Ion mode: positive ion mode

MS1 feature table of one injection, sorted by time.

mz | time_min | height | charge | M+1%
533.476 | 17.17 | 2.1e1 | - | -
170.100 | 17.17 | 1.2e1 | - | -
593.577 | 17.18 | 3.1e1 | - | -
124.083 | 17.18 | 1.2e1 | - | -
484.487 | 17.18 | 1.2e1 | - | -
521.479 | 17.19 | 1.7e1 | - | -
618.573 | 17.20 | 4.1e1 | - | -
548.510 | 17.20 | 3.3e1 | - | -
522.492 | 17.20 | 2.4e1 | - | -
704.681 | 17.20 | 2.3e1 | - | -
651.648 | 17.20 | 1.9e1 | - | -
698.224 | 17.21 | 3.6e1 | - | -
605.577 | 17.21 | 3.5e1 | - | -
158.967 | 17.21 | 2.3e1 | - | -
505.454 | 17.21 | 1.2e1 | - | -
136.025 | 17.21 | 1.1e1 | - | -
562.534 | 17.22 | 3.4e1 | - | -
538.532 | 17.22 | 3.4e1 | - | -
217.107 | 17.22 | 3.0e1 | - | -
617.557 | 17.22 | 2.6e1 | - | -
559.477 | 17.22 | 1.9e1 | - | -
611.507 | 17.22 | 1.2e1 | - | -
684.206 | 17.23 | 3.4e1 | - | -
265.966 | 17.23 | 3.3e1 | - | -
660.643 | 17.23 | 3.3e1 | - | -
215.129 | 17.23 | 2.7e1 | - | -
105.954 | 17.23 | 1.4e1 | - | -
574.522 | 17.23 | 3.5e1 | - | -
685.185 | 17.23 | 3.3e1 | 1 | 64
671.606 | 17.23 | 1.1e1 | - | -
534.499 | 17.24 | 2.6e1 | - | -
638.658 | 17.24 | 2.4e1 | - | -
541.534 | 17.24 | 2.1e1 | - | -
508.488 | 17.24 | 2.0e1 | - | -
658.521 | 17.24 | 1.9e1 | - | -
626.562 | 17.24 | 1.8e1 | - | -
413.272 | 17.25 | 3.8e1 | - | -
575.405 | 17.25 | 2.8e1 | - | -
649.634 | 17.25 | 2.3e1 | - | -
532.382 | 17.25 | 2.0e1 | - | -
111.019 | 17.25 | 1.2e1 | - | -
514.547 | 17.25 | 9.1e0 | - | -
226.953 | 17.26 | 3.1e1 | - | -
570.453 | 17.26 | 2.9e1 | - | -
539.527 | 17.26 | 2.5e1 | - | -
656.603 | 17.26 | 2.1e1 | - | -
505.433 | 17.26 | 1.6e1 | - | -
740.679 | 17.26 | 1.4e1 | - | -
385.283 | 17.26 | 1.1e1 | - | -
378.337 | 17.26 | 9.7e0 | - | -
103.956 | 17.27 | 2.4e1 | - | -
102.089 | 17.27 | 1.9e1 | - | -
734.740 | 17.27 | 1.5e1 | - | -
341.270 | 17.27 | 9.1e0 | - | -
413.262 | 17.28 | 4.1e1 | - | -
576.547 | 17.28 | 3.8e1 | - | -
616.561 | 17.28 | 3.5e1 | - | -
595.582 | 17.28 | 3.4e1 | - | -
536.515 | 17.28 | 3.0e1 | - | -
713.658 | 17.28 | 9.1e0 | - | -
607.592 | 17.28 | 2.9e1 | - | -
441.309 | 17.28 | 2.6e1 | - | -
391.288 | 17.28 | 1.9e1 | - | -
506.464 | 17.28 | 1.3e1 | - | -
653.607 | 17.28 | 1.3e1 | - | -
170.097 | 17.28 | 1.2e1 | - | -
697.650 | 17.28 | 8.3e0 | - | -
570.579 | 17.29 | 2.3e1 | - | -
691.665 | 17.29 | 1.9e1 | - | -
519.452 | 17.29 | 1.8e1 | - | -
667.583 | 17.29 | 1.7e1 | - | -
546.505 | 17.29 | 1.7e1 | - | -
587.517 | 17.29 | 1.5e1 | - | -
644.610 | 17.30 | 3.1e1 | - | -
637.637 | 17.30 | 2.4e1 | - | -
569.570 | 17.30 | 1.9e1 | - | -
147.933 | 17.30 | 1.4e1 | - | -
465.405 | 17.30 | 5.8e0 | - | -
339.347 | 17.31 | 3.6e1 | - | -
524.515 | 17.31 | 3.0e1 | - | -
563.513 | 17.31 | 2.4e1 | - | -
643.582 | 17.31 | 2.1e1 | - | -
720.714 | 17.31 | 1.4e1 | - | -
124.084 | 17.31 | 1.0e1 | - | -
498.496 | 17.31 | 9.1e0 | - | -
746.729 | 17.31 | 6.1e0 | - | -
676.653 | 17.32 | 3.6e1 | - | -
538.535 | 17.32 | 3.3e1 | - | -
656.596 | 17.32 | 2.6e1 | - | -
670.616 | 17.32 | 2.1e1 | - | -
614.561 | 17.32 | 2.0e1 | - | -
581.571 | 17.33 | 2.7e1 | - | -
497.464 | 17.33 | 1.5e1 | - | -
494.471 | 17.34 | 1.3e1 | - | -
550.523 | 17.34 | 3.6e1 | - | -
548.511 | 17.34 | 2.8e1 | - | -
510.500 | 17.34 | 2.2e1 | - | -
612.648 | 17.34 | 1.5e1 | - | -
550.535 | 17.35 | 3.5e1 | - | -
588.542 | 17.35 | 3.0e1 | - | -
526.536 | 17.35 | 2.5e1 | - | -
688.668 | 17.35 | 2.5e1 | - | -
560.511 | 17.35 | 2.4e1 | - | -
685.667 | 17.35 | 1.3e1 | - | -
568.580 | 17.36 | 3.9e1 | 1 | 51
596.603 | 17.36 | 3.5e1 | - | -
647.628 | 17.36 | 2.1e1 | - | -
629.574 | 17.36 | 2.1e1 | - | -
413.265 | 17.37 | 3.3e1 | - | -
549.506 | 17.37 | 2.5e1 | - | -
129.988 | 17.37 | 2.4e1 | - | -
700.651 | 17.37 | 2.0e1 | - | -
506.470 | 17.38 | 1.7e1 | - | -
438.375 | 17.38 | 1.5e1 | - | -
750.529 | 17.38 | 1.4e1 | - | -
480.459 | 17.38 | 1.2e1 | - | -
385.290 | 17.38 | 9.1e0 | - | -
593.568 | 17.39 | 3.4e1 | - | -
572.507 | 17.39 | 1.4e1 | - | -
715.710 | 17.39 | 1.3e1 | - | -
650.654 | 17.39 | 3.5e1 | - | -
644.598 | 17.39 | 3.1e1 | - | -
702.674 | 17.39 | 2.4e1 | - | -
544.483 | 17.39 | 1.8e1 | - | -
599.525 | 17.39 | 1.6e1 | - | -
149.933 | 17.39 | 1.2e1 | - | -
215.126 | 17.40 | 2.8e1 | - | -
217.106 | 17.41 | 3.4e1 | - | -
670.617 | 17.41 | 2.1e1 | - | -
661.656 | 17.41 | 1.9e1 | - | -
359.241 | 17.42 | 1.6e1 | - | -
534.494 | 17.43 | 2.5e1 | - | -
658.509 | 17.43 | 1.2e1 | - | -
494.465 | 17.43 | 1.1e1 | - | -
483.469 | 17.43 | 8.3e0 | - | -
112.089 | 17.44 | 1.9e1 | - | -
630.588 | 17.45 | 3.6e1 | - | -
591.555 | 17.45 | 3.4e1 | - | -
700.640 | 17.45 | 2.0e1 | - | -
391.279 | 17.45 | 1.6e1 | - | -
660.621 | 17.45 | 4.0e1 | - | -
603.561 | 17.45 | 3.5e1 | - | -
624.628 | 17.45 | 3.1e1 | - | -
574.519 | 17.45 | 2.2e1 | - | -
724.663 | 17.45 | 1.5e1 | - | -
463.390 | 17.45 | 7.1e0 | - | -
596.601 | 17.46 | 3.9e1 | - | -
562.527 | 17.46 | 3.5e1 | - | -
581.583 | 17.46 | 2.9e1 | - | -
718.700 | 17.46 | 2.0e1 | - | -
691.677 | 17.46 | 1.7e1 | - | -
764.543 | 17.46 | 1.3e1 | - | -
703.557 | 17.46 | 1.1e1 | - | -
657.597 | 17.47 | 2.1e1 | - | -
556.585 | 17.47 | 2.0e1 | - | -
697.644 | 17.47 | 9.8e0 | - | -
574.530 | 17.48 | 3.2e1 | - | -
217.109 | 17.48 | 3.1e1 | - | -
595.469 | 17.48 | 1.2e1 | - | -
111.017 | 17.48 | 1.1e1 | - | -
490.424 | 17.49 | 1.5e1 | - | -
565.543 | 17.50 | 3.1e1 | - | -
700.693 | 17.50 | 1.8e1 | - | -
591.548 | 17.50 | 3.5e1 | - | -
619.576 | 17.50 | 3.1e1 | - | -
649.646 | 17.50 | 2.4e1 | - | -
631.599 | 17.50 | 2.3e1 | - | -
617.573 | 17.50 | 2.3e1 | - | -
391.286 | 17.50 | 2.2e1 | - | -
629.580 | 17.50 | 1.8e1 | - | -
564.533 | 17.51 | 4.1e1 | - | -
563.529 | 17.51 | 2.7e1 | - | -
517.439 | 17.51 | 1.6e1 | - | -
590.555 | 17.52 | 4.0e1 | - | -
658.610 | 17.52 | 2.4e1 | - | -
549.517 | 17.52 | 2.3e1 | - | -
702.664 | 17.52 | 2.0e1 | - | -
704.694 | 17.52 | 2.0e1 | - | -
597.479 | 17.52 | 1.0e1 | - | -
704.577 | 17.52 | 8.1e0 | - | -
650.644 | 17.53 | 4.1e1 | - | -
562.535 | 17.53 | 2.5e1 | - | -
229.142 | 17.53 | 1.9e1 | - | -
514.503 | 17.53 | 1.1e1 | - | -
666.661 | 17.54 | 3.4e1 | - | -
509.476 | 17.54 | 1.3e1 | - | -
670.625 | 17.54 | 1.2e1 | - | -
662.646 | 17.55 | 3.5e1 | - | -
548.518 | 17.55 | 3.2e1 | - | -
670.600 | 17.55 | 1.7e1 | - | -
639.651 | 17.55 | 1.3e1 | - | -
552.545 | 17.56 | 3.8e1 | - | -
590.565 | 17.56 | 3.3e1 | - | -
616.569 | 17.56 | 3.2e1 | - | -
644.605 | 17.56 | 3.0e1 | - | -
672.624 | 17.56 | 2.4e1 | - | -
487.359 | 17.56 | 2.3e1 | - | -
554.547 | 17.56 | 3.1e1 | - | -
652.649 | 17.56 | 2.9e1 | - | -
565.554 | 17.56 | 2.7e1 | - | -
688.678 | 17.56 | 2.4e1 | - | -
599.510 | 17.56 | 1.9e1 | - | -
561.514 | 17.56 | 1.7e1 | - | -
546.487 | 17.56 | 1.6e1 | - | -
315.185 | 17.56 | 1.3e1 | - | -
201.231 | 17.58 | 3.6e1 | - | -
172.191 | 17.58 | 2.1e1 | - | -
112.112 | 17.58 | 1.0e1 | - | -
413.266 | 17.59 | 3.5e1 | - | -
128.143 | 17.59 | 2.2e1 | - | -
609.613 | 17.60 | 2.4e1 | - | -
170.091 | 17.60 | 9.1e0 | - | -
508.470 | 17.61 | 1.6e1 | - | -
673.586 | 17.61 | 1.1e1 | - | -
543.461 | 17.61 | 1.1e1 | - | -
600.544 | 17.61 | 2.8e1 | - | -
575.403 | 17.61 | 1.8e1 | - | -
626.596 | 17.62 | 3.0e1 | - | -
562.524 | 17.62 | 2.9e1 | - | -
688.648 | 17.62 | 2.4e1 | - | -
581.584 | 17.62 | 2.3e1 | - | -
684.626 | 17.62 | 1.5e1 | - | -
651.519 | 17.62 | 1.0e1 | - | -
635.619 | 17.63 | 3.2e1 | - | -
469.924 | 17.63 | 3.0e1 | - | -
702.862 | 17.63 | 2.8e1 | - | -
634.884 | 17.64 | 3.5e1 | - | -
661.628 | 17.64 | 2.5e1 | - | -
666.823 | 17.64 | 1.7e1 | - | -
102.089 | 17.64 | 1.7e1 | - | -
642.571 | 17.65 | 3.4e1 | - | -
645.602 | 17.65 | 2.8e1 | - | -
766.745 | 17.65 | 1.4e1 | - | -
588.538 | 17.66 | 3.3e1 | - | -
670.614 | 17.66 | 1.9e1 | - | -
902.714 | 17.66 | 1.7e1 | - | -
681.704 | 17.66 | 1.3e1 | - | -
664.660 | 17.67 | 3.7e1 | - | -
631.579 | 17.67 | 2.7e1 | - | -
654.586 | 17.67 | 2.5e1 | - | -
549.503 | 17.67 | 2.5e1 | - | -
401.940 | 17.67 | 2.4e1 | - | -
741.863 | 17.67 | 1.5e1 | - | -
664.650 | 17.67 | 3.6e1 | - | -
536.509 | 17.67 | 2.7e1 | - | -
585.489 | 17.67 | 2.3e1 | - | -
250.177 | 17.67 | 1.4e1 | - | -
662.649 | 17.68 | 3.6e1 | - | -
734.790 | 17.68 | 2.9e1 | - | -
595.581 | 17.68 | 2.6e1 | - | -
621.493 | 17.68 | 1.6e1 | - | -
607.573 | 17.69 | 3.2e1 | - | -
700.658 | 17.69 | 2.3e1 | - | -
706.705 | 17.69 | 2.0e1 | - | -
584.487 | 17.69 | 1.8e1 | - | -
906.829 | 17.69 | 1.4e1 | - | -
618.583 | 17.70 | 4.1e1 | - | -
579.551 | 17.70 | 3.3e1 | - | -
630.572 | 17.70 | 3.2e1 | - | -
582.597 | 17.71 | 4.1e1 | - | -
605.565 | 17.71 | 3.4e1 | - | -
665.569 | 17.71 | 1.3e1 | - | -
704.685 | 17.72 | 2.6e1 | - | -
522.494 | 17.72 | 2.5e1 | - | -
508.480 | 17.72 | 2.1e1 | - | -
393.299 | 17.72 | 1.0e1 | - | -
630.590 | 17.73 | 3.0e1 | - | -
548.517 | 17.73 | 3.0e1 | - | -
581.569 | 17.73 | 2.8e1 | - | -
666.694 | 17.73 | 2.7e1 | - | -
543.459 | 17.73 | 1.6e1 | - | -
501.861 | 17.73 | 1.3e1 | - | -
605.581 | 17.74 | 3.1e1 | - | -
629.565 | 17.74 | 3.1e1 | - | -
496.484 | 17.74 | 1.6e1 | - | -
838.797 | 17.74 | 1.0e1 | - | -
391.278 | 17.74 | 9.1e0 | - | -
564.539 | 17.75 | 3.9e1 | - | -
615.549 | 17.75 | 2.5e1 | - | -
539.512 | 17.76 | 2.4e1 | - | -
730.719 | 17.76 | 1.9e1 | - | -
809.847 | 17.76 | 7.1e0 | - | -
550.530 | 17.77 | 4.1e1 | - | -
601.530 | 17.77 | 3.5e1 | - | -
617.560 | 17.77 | 2.7e1 | - | -
534.493 | 17.77 | 2.5e1 | - | -
136.020 | 17.77 | 9.1e0 | - | -
596.614 | 17.77 | 3.8e1 | - | -
576.546 | 17.77 | 3.7e1 | - | -
674.654 | 17.77 | 3.4e1 | - | -
658.626 | 17.77 | 3.1e1 | - | -
217.104 | 17.77 | 2.7e1 | - | -
616.574 | 17.78 | 3.7e1 | - | -
593.566 | 17.78 | 3.1e1 | - | -
628.567 | 17.79 | 3.1e1 | - | -
158.003 | 17.83 | 4.0e1 | - | -
224.987 | 17.83 | 3.0e1 | - | -
178.993 | 17.83 | 2.7e1 | - | -
404.799 | 17.83 | 3.2e1 | - | -
374.786 | 17.84 | 1.8e1 | - | -
163.992 | 17.86 | 2.0e1 | - | -
520.718 | 17.87 | 2.8e1 | - | -
342.806 | 17.88 | 2.3e1 | - | -
492.720 | 17.88 | 1.5e1 | - | -
272.883 | 17.88 | 3.2e1 | - | -
477.712 | 17.88 | 1.7e1 | - | -
576.680 | 17.88 | 1.1e1 | - | -
391.791 | 17.89 | 1.6e1 | - | -
465.769 | 17.89 | 1.6e1 | - | -
125.968 | 17.90 | 2.3e1 | - | -
359.814 | 17.90 | 1.6e1 | - | -
117.969 | 17.91 | 1.1e1 | - | -
112.518 | 17.91 | 1.0e1 | - | -
564.654 | 17.91 | 8.1e0 | - | -
201.003 | 17.92 | 2.3e1 | - | -
404.803 | 17.93 | 2.2e1 | - | -
434.715 | 17.93 | 1.6e1 | - | -
494.810 | 17.94 | 3.9e1 | - | -
131.973 | 17.94 | 2.4e1 | - | -
493.724 | 17.94 | 1.2e1 | - | -
183.981 | 17.94 | 2.9e1 | - | -
262.864 | 17.94 | 2.8e1 | - | -
153.955 | 17.94 | 1.6e1 | - | -
244.881 | 17.94 | 1.5e1 | - | -
100.929 | 17.94 | 9.3e0 | - | -
145.981 | 17.95 | 9.1e0 | - | -
110.521 | 17.96 | 3.8e1 | - | -
117.935 | 17.96 | 2.5e1 | - | -
260.876 | 17.97 | 3.0e1 | - | -
109.023 | 17.97 | 1.9e1 | - | -
176.971 | 17.98 | 2.2e1 | - | -
187.962 | 17.99 | 1.4e1 | - | -
127.454 | 17.99 | 1.3e1 | - | -
377.794 | 17.99 | 9.1e0 | - | -
109.969 | 17.99 | 6.1e0 | - | -
117.940 | 17.99 | 2.9e1 | - | -
100.505 | 17.99 | 2.5e1 | - | -
185.920 | 17.99 | 1.6e1 | - | -
186.420 | 17.99 | 1.0e1 | - | -
523.749 | 17.99 | 8.9e0 | - | -
183.989 | 18.00 | 3.6e1 | - | -
334.796 | 18.00 | 1.4e1 | - | -
598.662 | 18.00 | 1.1e1 | - | -
122.964 | 18.00 | 1.1e1 | - | -
244.875 | 18.01 | 2.7e1 | - | -
155.984 | 18.01 | 2.5e1 | - | -
238.371 | 18.02 | 1.9e1 | - | -
109.018 | 18.02 | 1.9e1 | - | -
136.459 | 18.02 | 1.5e1 | - | -
476.723 | 18.02 | 6.1e0 | - | -
129.960 | 18.03 | 1.6e1 | - | -
180.986 | 18.03 | 1.2e1 | - | -
125.472 | 18.03 | 9.1e0 | - | -
476.713 | 18.03 | 5.1e0 | - | -
409.798 | 18.04 | 1.9e1 | - | -
294.858 | 18.04 | 1.4e1 | - | -
108.964 | 18.04 | 9.1e0 | - | -
140.998 | 18.05 | 1.6e1 | - | -
125.970 | 18.05 | 1.4e1 | - | -
110.965 | 18.05 | 8.1e0 | - | -
243.883 | 18.05 | 8.1e0 | - | -
237.872 | 18.05 | 4.1e0 | - | -
512.820 | 18.05 | 3.3e1 | 1 | 25
131.933 | 18.05 | 1.4e1 | - | -
371.794 | 18.05 | 6.1e0 | - | -
355.285 | 18.05 | 4.1e0 | - | -
477.725 | 18.05 | 4.1e0 | - | -
276.898 | 18.06 | 3.2e1 | - | -
247.861 | 18.06 | 2.1e1 | - | -
291.861 | 18.07 | 1.8e1 | - | -
230.898 | 18.07 | 1.0e1 | - | -
334.873 | 18.07 | 9.1e0 | - | -
338.851 | 18.07 | 7.1e0 | - | -
134.482 | 18.07 | 4.1e0 | - | -
244.866 | 18.08 | 2.7e1 | - | -
109.522 | 18.09 | 5.1e0 | - | -
133.976 | 18.09 | 4.1e0 | - | -
453.790 | 18.10 | 3.8e1 | - | -
140.964 | 18.10 | 3.3e1 | - | -
112.957 | 18.10 | 3.3e1 | - | -
420.782 | 18.10 | 1.1e1 | - | -
598.649 | 18.10 | 1.5e1 | - | -
305.898 | 18.11 | 2.7e1 | - | -
169.978 | 18.11 | 1.9e1 | - | -
364.795 | 18.11 | 1.7e1 | - | -
136.459 | 18.11 | 1.3e1 | - | -
105.965 | 18.11 | 7.1e0 | - | -
117.963 | 18.12 | 1.2e1 | - | -
413.771 | 18.12 | 8.1e0 | - | -
241.889 | 18.13 | 3.5e1 | - | -
285.897 | 18.13 | 2.1e1 | - | -
138.961 | 18.13 | 7.6e0 | - | -
127.456 | 18.13 | 7.1e0 | - | -
101.961 | 18.14 | 6.1e0 | - | -
415.753 | 18.14 | 5.1e0 | - | -
100.509 | 18.15 | 2.2e1 | - | -
286.888 | 18.15 | 1.2e1 | - | -
103.964 | 18.15 | 6.4e0 | - | -
145.930 | 18.16 | 4.0e1 | - | -
193.922 | 18.16 | 1.3e1 | - | -
